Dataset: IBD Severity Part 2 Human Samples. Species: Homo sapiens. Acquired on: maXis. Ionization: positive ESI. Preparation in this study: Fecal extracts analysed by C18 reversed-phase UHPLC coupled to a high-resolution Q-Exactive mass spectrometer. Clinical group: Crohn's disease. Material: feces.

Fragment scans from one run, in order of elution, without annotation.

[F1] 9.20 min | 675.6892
83.085 4
97.101 9
109.100 5
135.115 5
149.132 5
226.216 5
240.232 5
303.307 16
304.311 5
321.316 29
322.318 6
338.342 100
339.345 27
340.348 4

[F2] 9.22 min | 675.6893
97.101 4
111.116 6
135.117 6
149.131 4
303.305 13
321.317 25
322.320 7
338.342 100
339.346 24

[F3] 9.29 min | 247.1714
66.033 5
83.060 10
107.061 13
124.086 100
125.088 8
148.087 16
165.114 11

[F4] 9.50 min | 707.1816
223.065 4
224.067 3
225.061 2
286.014 2
300.067 1
341.024 2
355.072 5
356.072 3
357.070 5
358.070 2
359.027 3
361.026 2
373.086 2
707.171 100

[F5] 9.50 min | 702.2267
223.063 61
281.052 25
285.008 27
297.084 15
299.058 54
341.017 31
355.069 100
356.071 37
357.070 24
359.027 57
361.024 17
371.102 39
429.093 31
431.090 20

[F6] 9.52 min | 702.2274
149.044 18
167.057 12
223.064 74
285.013 31
299.063 39
300.063 20
341.021 17
355.070 100
356.069 37
357.066 27
359.030 47
371.101 40
429.088 29
445.121 11

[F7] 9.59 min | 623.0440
269.941 4
331.951 10
351.955 4
393.970 19
413.976 9
415.974 12
455.987 12
475.994 18
477.987 37
478.986 5
540.006 100
541.013 9
558.016 27

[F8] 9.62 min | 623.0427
331.956 8
351.963 5
353.954 6
393.972 11
413.975 6
415.971 8
455.987 18
457.979 6
475.997 18
477.989 26
540.006 100
541.011 8
558.016 23
559.016 5

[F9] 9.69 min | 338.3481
69.069 69
79.055 25
81.069 45
83.085 100
93.070 40
95.085 55
97.064 35
97.102 50
100.075 45
107.085 38
111.080 23
114.092 35
121.100 51
135.117 53

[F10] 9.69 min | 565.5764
143.014 6
209.080 7
264.272 6
281.294 14
282.279 76
283.281 33
299.305 23
300.306 11
302.825 6
309.322 14
310.312 100
311.315 28
327.338 16
563.304 5

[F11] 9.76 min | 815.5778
186.120 100
338.339 100
646.877 80
772.991 77
813.076 89
813.619 77

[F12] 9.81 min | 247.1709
83.059 6
107.061 13
117.956 5
124.087 100
125.088 6
148.086 18

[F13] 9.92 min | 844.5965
245.169 83
273.186 100
331.732 100
342.772 70
343.787 68
402.740 84
544.676 65

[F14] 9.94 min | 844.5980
175.132 94
216.924 100
284.827 75
365.197 78
474.901 84
843.041 79

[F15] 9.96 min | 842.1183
175.133 38
186.126 76
190.899 39
502.723 38
781.187 84
782.192 100
838.550 46

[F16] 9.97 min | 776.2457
223.063 28
281.049 12
297.082 15
299.063 32
355.069 100
356.070 34
357.067 27
359.028 30
360.026 14
361.027 11
371.101 54
372.104 17
429.089 34
445.123 11

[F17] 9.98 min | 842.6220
311.143 33
781.195 100
782.177 39
783.186 60
840.199 44

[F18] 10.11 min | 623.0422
331.953 9
351.959 9
353.952 8
393.971 23
413.977 8
415.967 15
455.984 22
457.982 8
475.993 23
477.988 40
478.991 7
540.005 100
541.011 14
558.017 28

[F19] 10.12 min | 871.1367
157.124 68
173.120 92
175.131 85
190.902 69
244.168 86
505.324 100
590.729 65
622.425 61

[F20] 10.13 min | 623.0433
289.944 10
291.937 6
331.955 8
351.954 5
393.974 13
413.980 9
415.970 16
455.990 23
475.993 17
477.990 32
540.006 100
541.007 11
558.017 33
602.024 5

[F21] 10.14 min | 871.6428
101.096 68
115.076 61
215.146 100
244.164 88
389.266 70
563.383 54
737.498 74

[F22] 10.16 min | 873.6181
186.124 100
215.146 77
244.164 64
369.147 66
369.789 61
475.220 63
481.018 65
736.469 64
774.498 60
795.553 61
871.126 74
871.414 68
871.624 80

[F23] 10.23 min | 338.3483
69.070 38
79.055 38
81.070 47
83.085 100
93.070 38
95.085 58
97.064 36
97.101 68
100.074 30
107.085 41
109.101 28
111.080 28
121.101 39
135.116 66

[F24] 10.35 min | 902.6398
215.144 35
233.177 47
295.110 35
367.204 31
389.274 32
731.977 29
830.063 32
900.140 100
900.641 70
901.140 71

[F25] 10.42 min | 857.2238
224.065 11
299.067 14
355.068 17
356.069 17
357.072 30
358.068 30
361.028 10
371.100 12
372.098 11
373.098 33
432.087 12
448.116 11
855.208 100
857.211 88

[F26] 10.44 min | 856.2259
223.062 33
299.059 44
301.062 31
355.069 80
356.072 72
357.070 100
358.071 57
361.027 32
371.105 72
372.101 66
373.093 59
374.103 29
430.092 31
431.089 45

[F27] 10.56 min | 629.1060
117.091 73
157.102 47
181.082 46
186.123 46
190.898 34
197.082 34
221.113 36
223.062 39
355.071 100
357.071 43
371.112 42
373.106 42
389.250 38
447.286 38

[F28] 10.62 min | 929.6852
117.090 100
186.124 46
273.195 70
302.208 73
311.147 53
929.678 80

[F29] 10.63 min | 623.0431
269.996 6
331.951 7
373.962 6
393.967 8
413.977 14
415.969 7
455.985 21
467.810 6
475.993 22
477.990 43
540.006 100
541.009 14
558.015 42
602.029 7

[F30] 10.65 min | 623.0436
331.957 6
349.961 6
391.979 5
393.970 15
395.968 6
413.978 10
415.972 11
455.987 22
457.980 5
475.996 17
477.990 40
540.007 100
541.009 14
558.015 40

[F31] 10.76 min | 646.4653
81.030 90
123.040 80
158.972 65
237.109 67
248.168 65
307.154 70
325.159 62
335.107 61
399.133 61
496.330 75
505.330 70
643.255 74
643.331 100
643.498 62

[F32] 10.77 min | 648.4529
90.978 43
148.979 100
158.962 44
177.085 46
186.127 64
197.081 50
237.110 59
239.128 45
351.223 67
353.173 45
467.303 54
582.395 43
618.959 54
645.326 62

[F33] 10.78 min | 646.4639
216.926 53
247.829 58
267.124 64
273.188 67
351.178 100
380.766 52
496.344 66
643.336 62
643.496 54
644.332 71

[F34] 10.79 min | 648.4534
90.975 90
186.121 54
267.121 64
281.133 81
302.206 61
305.872 57
381.141 60
409.269 59
438.793 100
606.987 62
621.417 55
645.331 74
645.446 64
645.488 71

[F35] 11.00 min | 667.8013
80.949 27
107.968 31
157.107 30
158.964 44
186.121 49
216.922 26
226.952 100
302.210 37
362.924 32
409.266 28
430.912 41
438.294 58
665.336 31
665.403 27

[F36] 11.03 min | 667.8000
80.947 43
157.106 46
226.951 44
273.167 42
281.134 44
367.175 47
407.172 36
409.270 100
437.278 38
438.289 35
467.306 62
505.343 36
665.316 39
665.383 41

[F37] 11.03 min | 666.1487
117.089 68
158.964 81
185.045 58
216.923 62
226.951 59
351.229 97
383.161 57
409.767 55
438.795 65
465.206 61
467.311 57
662.984 56
663.402 58
663.473 100

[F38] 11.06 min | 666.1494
117.092 74
157.099 95
203.109 74
215.144 100
296.876 86
323.145 81
369.185 85
495.254 79
496.828 75
607.392 74
621.422 84
663.441 72
664.422 86

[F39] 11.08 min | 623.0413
90.976 12
393.965 11
395.169 8
413.980 13
414.964 8
415.979 15
455.982 20
475.995 15
477.986 36
479.010 11
540.006 87
541.011 14
558.021 21
623.033 100

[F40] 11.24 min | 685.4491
685.437 100

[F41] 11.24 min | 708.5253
64.978 5
123.040 6
440.215 6
495.267 27
496.279 6
551.331 83
552.332 20
553.345 9
607.394 100
608.398 47
609.407 7
663.456 74
664.459 40
665.456 8

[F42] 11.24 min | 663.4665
90.978 12
123.042 10
221.119 7
381.183 6
439.208 27
440.202 10
495.266 94
496.268 31
497.276 7
551.329 100
552.333 38
553.332 9
607.390 41
608.396 21

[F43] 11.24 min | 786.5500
122.096 47
124.087 100
124.143 5
226.952 10
495.274 5
551.326 21
552.331 6
607.396 31
608.393 25
663.456 21
664.458 23
784.557 10

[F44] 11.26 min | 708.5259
123.042 7
200.954 7
439.215 10
495.266 46
496.271 29
551.331 99
552.334 39
607.392 90
608.395 59
609.394 8
663.380 8
663.455 100
664.455 55
665.459 9

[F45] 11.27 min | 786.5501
122.097 38
124.087 100
125.089 18
132.986 6
205.050 6
226.951 12
495.269 12
496.280 9
551.331 22
552.340 10
607.390 61
608.395 14
663.455 39
664.455 17

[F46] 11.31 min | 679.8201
157.102 40
186.123 55
226.950 45
237.107 21
273.188 25
380.252 45
429.277 26
447.286 28
452.321 21
496.325 29
607.395 28
663.463 100
664.462 38
677.449 38

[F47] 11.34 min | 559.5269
80.948 41
90.976 100
118.971 35
132.989 35
158.963 83
181.086 62
195.141 37
299.085 35
323.143 47
330.847 36
540.857 41
557.353 41

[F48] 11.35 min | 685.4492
64.977 57
117.091 48
132.985 57
216.924 46
226.952 100
239.087 59
342.877 45
409.257 59
409.762 90
438.293 53
448.296 62
481.248 46
683.393 49

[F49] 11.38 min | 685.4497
123.041 40
158.965 100
226.953 88
237.118 44
323.155 46
438.767 50
447.282 58
525.358 60
559.513 46
630.643 42
632.132 45
679.466 67
681.588 45
683.399 57

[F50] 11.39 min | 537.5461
90.976 9
123.043 5
158.965 5
200.955 4
237.111 6
239.092 5
281.297 20
282.280 100
283.282 23
284.289 5
295.159 6
299.307 19
300.312 7
315.193 5

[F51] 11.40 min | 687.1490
685.437 100

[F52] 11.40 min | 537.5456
90.977 7
123.041 4
158.967 5
161.015 4
200.951 8
217.044 5
237.113 12
243.140 4
281.295 32
282.279 100
283.282 28
299.306 19
426.798 4
537.538 5

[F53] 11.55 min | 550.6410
80.948 67
90.977 100
134.035 68
193.071 76
195.101 71
221.117 73
226.951 76
250.984 62
267.117 62
323.151 73
347.194 62
349.158 76
493.272 89
547.343 100

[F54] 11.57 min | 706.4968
90.977 31
158.966 37
200.953 49
223.066 29
226.954 100
268.969 33
294.939 30
362.924 38
409.266 33
467.820 24
525.345 26
663.456 87
664.461 34
703.420 36

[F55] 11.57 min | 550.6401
80.948 72
90.976 99
135.005 70
158.963 100
205.085 81
221.918 63
237.113 79
276.076 66
323.198 78
548.370 98

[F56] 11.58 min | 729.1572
175.036 5
224.105 6
226.954 19
311.016 4
362.927 5
534.000 4
685.435 100
686.439 69
687.381 6
687.440 12
688.451 5
706.151 10
706.482 5
727.361 5

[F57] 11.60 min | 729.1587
216.926 6
226.949 17
283.113 5
590.976 6
685.438 100
686.442 46
687.448 15
706.144 7
706.484 17
725.323 7
727.500 7

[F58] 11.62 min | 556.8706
80.948 37
90.979 82
123.046 60
132.986 44
148.979 69
158.966 57
181.085 67
216.921 79
226.948 100
287.160 50
357.127 43

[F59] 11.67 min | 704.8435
157.104 18
226.954 100
253.110 16
294.937 32
362.926 71
389.240 12
429.283 16
430.913 37
438.289 19
467.323 14
583.417 14
663.454 24
664.468 14
701.619 13

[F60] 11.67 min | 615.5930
90.977 55
158.966 66
175.039 36
179.069 48
217.078 48
218.923 34
226.953 100
237.109 35
272.975 27
341.165 27
409.217 29
475.228 27
547.323 27

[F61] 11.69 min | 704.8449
64.976 42
81.031 39
158.964 72
216.923 32
226.953 99
294.941 50
342.160 33
362.927 69
429.092 40
430.912 64
438.285 73
496.327 31
663.446 100
701.407 35

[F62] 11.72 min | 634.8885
226.953 100
252.202 6
271.108 6
326.869 5
352.886 6
362.924 17
430.926 8
457.020 6
465.256 6
633.144 18
633.319 5

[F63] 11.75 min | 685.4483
134.020 42
158.966 63
200.951 42
216.923 58
226.949 100
237.107 58
243.054 38
343.222 60
460.126 37
642.019 41

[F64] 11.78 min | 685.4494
158.965 46
226.953 100
238.126 21
353.191 21
415.027 24
683.622 43

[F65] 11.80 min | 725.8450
158.966 10
218.921 4
226.952 30
292.964 7
362.928 8
418.989 6
655.228 4
685.436 100
686.442 51
687.453 7
706.149 18
706.490 6
707.173 6
723.445 5

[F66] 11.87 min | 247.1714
83.061 10
124.087 100
148.087 16
165.113 5

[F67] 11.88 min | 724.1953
226.949 17
228.814 6
238.912 6
352.898 11
362.931 9
367.170 9
420.882 9
437.205 7
585.274 6
685.433 100
686.444 37
706.155 7
721.310 6
721.361 7

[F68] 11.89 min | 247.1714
107.060 16
124.087 100
125.087 10
148.088 15

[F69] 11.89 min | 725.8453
207.097 6
226.952 19
305.008 6
352.901 7
438.300 6
525.137 6
672.586 6
685.165 6
685.439 100
686.442 32
687.442 14
703.447 6
706.484 11
725.836 98

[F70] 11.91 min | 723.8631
216.923 14
226.953 24
244.168 7
323.156 7
362.930 11
420.889 16
487.322 7
524.345 10
525.352 6
663.456 8
685.436 100
686.438 44
687.446 6
721.290 6

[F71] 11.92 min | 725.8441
123.041 8
158.964 10
218.921 13
226.947 32
233.174 9
305.132 8
420.924 11
423.199 9
571.516 8
612.917 8
685.436 100
686.445 69
687.437 15
706.474 10

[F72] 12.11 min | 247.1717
83.060 8
107.061 12
124.087 100
125.089 4
148.087 19
165.113 6

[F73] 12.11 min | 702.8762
90.976 4
158.965 19
226.952 100
294.940 4
362.925 12
430.918 8

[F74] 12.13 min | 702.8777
90.976 5
158.964 14
226.952 100
294.939 8
362.927 23
430.914 12

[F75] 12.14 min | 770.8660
90.976 5
158.965 11
226.952 100
227.956 4
294.939 11
362.926 42
430.913 28
498.902 6

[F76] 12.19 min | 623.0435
289.945 7
290.935 7
331.955 10
349.964 6
351.959 8
393.968 18
413.976 9
415.972 11
455.984 17
475.994 20
477.990 48
540.003 100
541.007 17
558.018 43

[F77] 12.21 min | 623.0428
331.957 6
353.956 6
393.969 14
395.968 6
413.974 6
415.974 11
455.987 17
475.993 15
477.991 36
540.007 100
541.009 10
558.015 24
559.017 5

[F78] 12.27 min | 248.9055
83.061 12
84.959 10
124.086 100
148.087 14
162.923 8
170.072 7
172.861 9
174.899 15
178.874 11
190.874 7
197.887 17
208.882 7
214.895 6
226.893 14
